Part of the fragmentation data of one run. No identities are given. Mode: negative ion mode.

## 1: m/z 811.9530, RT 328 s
| # | m/z | Relative |
| --- | --- | --- |
| 1 | 59.0185 | 23 |
| 2 | 141.0156 | 45 |
| 3 | 142.0152 | 11 |
| 4 | 154.9933 | 11 |
| 5 | 223.0135 | 23 |
| 6 | 305.0063 | 23 |
| 7 | 305.0235 | 100 |
| 8 | 318.9863 | 11 |
| 9 | 320.0035 | 23 |
| 10 | 387.0307 | 91 |
| 11 | 402.0289 | 11 |
| 12 | 469.0262 | 45 |
| 13 | 484.0374 | 11 |
| 14 | 484.0497 | 11 |
| 15 | 551.0252 | 23 |
| 16 | 633.0090 | 23 |

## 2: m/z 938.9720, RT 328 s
| # | m/z | Relative |
| --- | --- | --- |
| 1 | 59.0098 | 15 |
| 2 | 141.0156 | 100 |
| 3 | 223.0219 | 60 |
| 4 | 305.0186 | 30 |
| 5 | 387.0225 | 45 |
| 6 | 469.0079 | 15 |
| 7 | 530.0496 | 15 |
| 8 | 551.0252 | 30 |
| 9 | 610.9674 | 15 |
| 10 | 630.9496 | 15 |
| 11 | 692.9846 | 30 |
| 12 | 712.9266 | 15 |
| 13 | 714.9390 | 30 |
| 14 | 734.9218 | 15 |
| 15 | 775.0523 | 15 |
| 16 | 794.9292 | 15 |
| 17 | 816.9282 | 30 |
| 18 | 816.9804 | 15 |

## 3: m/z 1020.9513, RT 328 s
| # | m/z | Relative |
| --- | --- | --- |
| 1 | 59.0152 | 40 |
| 2 | 141.0173 | 100 |
| 3 | 223.0198 | 40 |
| 4 | 364.9715 | 20 |
| 5 | 692.0676 | 20 |
| 6 | 714.9691 | 20 |
| 7 | 714.9954 | 20 |
| 8 | 774.9350 | 40 |
| 9 | 796.9668 | 20 |
| 10 | 816.9202 | 20 |
| 11 | 858.0443 | 20 |
| 12 | 876.9242 | 20 |
| 13 | 878.9684 | 20 |
| 14 | 898.9351 | 100 |
| 15 | 898.9562 | 20 |
| 16 | 898.9941 | 40 |
| 17 | 938.8866 | 20 |
| 18 | 958.9749 | 20 |

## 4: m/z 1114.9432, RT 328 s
| # | m/z | Relative |
| --- | --- | --- |
| 1 | 141.0173 | 35 |
| 2 | 223.0219 | 9 |
| 3 | 387.0225 | 17 |
| 4 | 551.0285 | 9 |
| 5 | 786.9230 | 9 |
| 6 | 797.0263 | 9 |
| 7 | 868.9118 | 17 |
| 8 | 898.2401 | 9 |
| 9 | 934.9984 | 9 |
| 10 | 950.8724 | 17 |
| 11 | 950.9028 | 68 |
| 12 | 950.9374 | 35 |
| 13 | 951.9126 | 9 |
| 14 | 1032.9285 | 100 |
| 15 | 1033.8816 | 9 |
| 16 | 1033.9132 | 26 |
| 17 | 1074.4374 | 17 |

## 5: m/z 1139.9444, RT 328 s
| # | m/z | Relative |
| --- | --- | --- |
| 1 | 141.0173 | 75 |
| 2 | 223.0156 | 25 |
| 3 | 387.0114 | 25 |
| 4 | 633.0126 | 75 |
| 5 | 715.0104 | 25 |
| 6 | 715.0480 | 50 |
| 7 | 735.9849 | 25 |
| 8 | 796.9509 | 25 |
| 9 | 797.0342 | 75 |
| 10 | 813.0091 | 25 |
| 11 | 844.9401 | 25 |
| 12 | 868.9201 | 25 |
| 13 | 878.0563 | 25 |
| 14 | 879.0143 | 25 |
| 15 | 950.9331 | 25 |
| 16 | 951.1194 | 25 |
| 17 | 976.9818 | 50 |
| 18 | 1057.9524 | 100 |

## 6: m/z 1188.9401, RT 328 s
| # | m/z | Relative |
| --- | --- | --- |
| 1 | 141.0206 | 14 |
| 2 | 223.0219 | 14 |
| 3 | 762.9613 | 28 |
| 4 | 926.9211 | 28 |
| 5 | 926.9511 | 43 |
| 6 | 926.9768 | 28 |
| 7 | 942.9122 | 43 |
| 8 | 942.9338 | 28 |
| 9 | 942.9770 | 28 |
| 10 | 1008.9582 | 100 |
| 11 | 1024.8876 | 43 |
| 12 | 1024.9056 | 56 |
| 13 | 1024.9866 | 28 |
| 14 | 1090.9479 | 71 |
| 15 | 1106.8501 | 28 |
| 16 | 1106.9343 | 71 |
| 17 | 1106.9670 | 71 |
| 18 | 1188.9351 | 71 |

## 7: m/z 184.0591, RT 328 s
| # | m/z | Relative |
| --- | --- | --- |
| 1 | 59.0163 | 100 |
| 2 | 60.0179 | 50 |
| 3 | 89.0254 | 50 |
| 4 | 102.0532 | 100 |

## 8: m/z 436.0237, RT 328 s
| # | m/z | Relative |
| --- | --- | --- |
| 1 | 59.0120 | 12 |
| 2 | 63.9603 | 8 |
| 3 | 64.9678 | 4 |
| 4 | 108.0145 | 47 |
| 5 | 141.0206 | 100 |
| 6 | 145.9708 | 8 |
| 7 | 189.9663 | 4 |
| 8 | 190.0167 | 46 |

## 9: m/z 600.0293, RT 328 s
| # | m/z | Relative |
| --- | --- | --- |
| 1 | 59.0109 | 3 |
| 2 | 108.0086 | 3 |
| 3 | 141.0190 | 100 |
| 4 | 181.0108 | 7 |
| 5 | 190.0147 | 39 |
| 6 | 223.0260 | 30 |
| 7 | 246.9777 | 10 |
| 8 | 263.0122 | 3 |
| 9 | 272.0210 | 10 |
| 10 | 273.0277 | 3 |
| 11 | 305.0210 | 13 |
| 12 | 305.0358 | 3 |
| 13 | 328.9864 | 7 |
| 14 | 352.9388 | 3 |
| 15 | 353.9294 | 3 |
| 16 | 353.9611 | 7 |
| 17 | 354.0193 | 10 |
| 18 | 354.0352 | 3 |

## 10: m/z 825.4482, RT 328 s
| # | m/z | Relative |
| --- | --- | --- |
| 1 | 141.0173 | 5 |
| 2 | 169.0134 | 2 |
| 3 | 170.0398 | 2 |
| 4 | 190.0186 | 2 |
| 5 | 227.0838 | 2 |
| 6 | 305.0137 | 2 |
| 7 | 334.0469 | 2 |
| 8 | 334.0547 | 2 |
| 9 | 354.0325 | 2 |
| 10 | 387.0252 | 3 |
| 11 | 416.0386 | 3 |
| 12 | 416.0615 | 7 |
| 13 | 469.0170 | 2 |
| 14 | 580.0476 | 3 |
| 15 | 744.0771 | 2 |
| 16 | 822.8104 | 2 |
| 17 | 825.4445 | 100 |

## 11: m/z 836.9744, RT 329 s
| # | m/z | Relative |
| --- | --- | --- |
| 1 | 141.0156 | 12 |
| 2 | 328.9762 | 8 |
| 3 | 410.9811 | 76 |
| 4 | 416.0415 | 8 |
| 5 | 426.9574 | 8 |
| 6 | 492.9941 | 50 |
| 7 | 494.0055 | 8 |
| 8 | 508.9388 | 8 |
| 9 | 574.9892 | 100 |
| 10 | 575.9904 | 8 |
| 11 | 590.9548 | 12 |
| 12 | 656.9818 | 36 |
| 13 | 672.9755 | 12 |
| 14 | 738.9957 | 8 |
| 15 | 754.9483 | 8 |
| 16 | 754.9714 | 8 |
| 17 | 825.4445 | 30 |
| 18 | 825.4767 | 20 |

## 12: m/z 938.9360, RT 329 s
| # | m/z | Relative |
| --- | --- | --- |
| 1 | 59.0142 | 75 |
| 2 | 141.0206 | 100 |
| 3 | 170.0398 | 25 |
| 4 | 223.0219 | 25 |
| 5 | 282.9702 | 25 |
| 6 | 410.9783 | 100 |
| 7 | 492.9847 | 100 |
| 8 | 493.0003 | 25 |
| 9 | 499.0339 | 25 |
| 10 | 508.9325 | 25 |
| 11 | 574.9758 | 50 |
| 12 | 574.9960 | 50 |
| 13 | 611.0786 | 25 |
| 14 | 734.9523 | 50 |
| 15 | 816.9161 | 50 |
| 16 | 825.4202 | 50 |
| 17 | 825.4606 | 50 |
| 18 | 876.9700 | 50 |

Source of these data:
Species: Homo sapiens
MS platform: ABI Sciex 6600 TripleTOF
Material: Cultured cells
Genotype: circLARP2 knockout
Strain: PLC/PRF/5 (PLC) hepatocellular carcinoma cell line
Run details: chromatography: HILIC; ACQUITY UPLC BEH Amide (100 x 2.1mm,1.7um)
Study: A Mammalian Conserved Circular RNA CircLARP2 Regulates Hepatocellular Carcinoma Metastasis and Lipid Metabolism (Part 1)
